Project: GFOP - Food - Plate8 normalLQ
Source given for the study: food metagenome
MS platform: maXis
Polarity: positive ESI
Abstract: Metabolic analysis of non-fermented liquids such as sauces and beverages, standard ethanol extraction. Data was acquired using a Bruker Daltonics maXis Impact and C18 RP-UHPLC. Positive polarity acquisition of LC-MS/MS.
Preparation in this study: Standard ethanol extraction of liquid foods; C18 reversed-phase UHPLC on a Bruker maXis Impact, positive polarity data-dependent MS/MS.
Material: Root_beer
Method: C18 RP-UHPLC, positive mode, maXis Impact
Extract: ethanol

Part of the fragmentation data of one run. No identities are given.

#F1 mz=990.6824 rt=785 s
{"x": [990.685, 986.692, 905.558, 905.045, 904.541, 773.941, 773.439, 752.420, 751.922, 751.425, 601.483, 321.245, 309.279, 308.267, 307.264, 307.210, 264.236, 263.238, 245.225, 188.102, 177.113, 133.085], "ab": [81, 5, 8, 8, 9, 7, 9, 6, 13, 18, 7, 7, 8, 20, 100, 5, 6, 24, 13, 7, 7, 10]}

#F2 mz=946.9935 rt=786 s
{"x": [946.995, 839.508, 839.006, 838.515, 707.898, 707.392, 686.378, 685.883, 685.380, 601.486, 481.264, 321.239, 309.277, 308.265, 307.263, 264.240, 263.238, 245.225, 175.143, 165.130, 137.132, 133.085], "ab": [85, 8, 14, 16, 14, 16, 7, 10, 25, 8, 4, 8, 5, 19, 100, 6, 21, 18, 6, 6, 5, 11]}

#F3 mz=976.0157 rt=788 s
{"x": [976.010, 973.682, 973.217, 972.693, 883.541, 883.022, 882.533, 751.924, 751.420, 729.905, 729.405, 365.108, 308.267, 307.264, 281.244, 264.242, 263.235, 245.228, 179.145, 177.115, 161.132, 133.088], "ab": [100, 7, 12, 6, 8, 12, 18, 11, 12, 6, 23, 9, 23, 78, 8, 7, 15, 11, 8, 8, 6, 7]}

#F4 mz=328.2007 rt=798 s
{"x": [283.885, 282.884, 264.869, 254.889, 246.862, 238.895, 236.878, 226.893, 225.898, 224.898, 222.889, 218.868, 216.122, 208.882, 204.882, 202.108, 200.870, 190.874, 159.066, 145.049, 143.092, 123.118], "ab": [7, 32, 17, 21, 12, 7, 8, 100, 13, 13, 7, 10, 27, 39, 7, 51, 9, 35, 7, 34, 14, 11]}

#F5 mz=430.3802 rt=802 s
{"x": [430.380, 219.140, 205.123, 203.107, 191.109, 177.093, 166.095, 165.090, 164.083, 163.112, 149.096, 137.095, 136.089, 121.065], "ab": [23, 3, 9, 2, 4, 5, 11, 100, 31, 7, 3, 4, 4, 2]}

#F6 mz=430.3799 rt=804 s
{"x": [430.380, 205.121, 203.106, 191.107, 177.092, 166.092, 165.091, 164.083, 163.113, 137.097, 136.090], "ab": [28, 10, 3, 2, 5, 9, 100, 29, 3, 5, 2]}

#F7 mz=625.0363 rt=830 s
{"x": [623.032, 622.029, 558.017, 540.006, 477.989, 475.994], "ab": [18, 100, 4, 10, 4, 2]}

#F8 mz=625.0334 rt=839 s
{"x": [623.032, 622.029, 558.017, 540.006, 477.989, 475.993], "ab": [18, 100, 4, 10, 4, 2]}
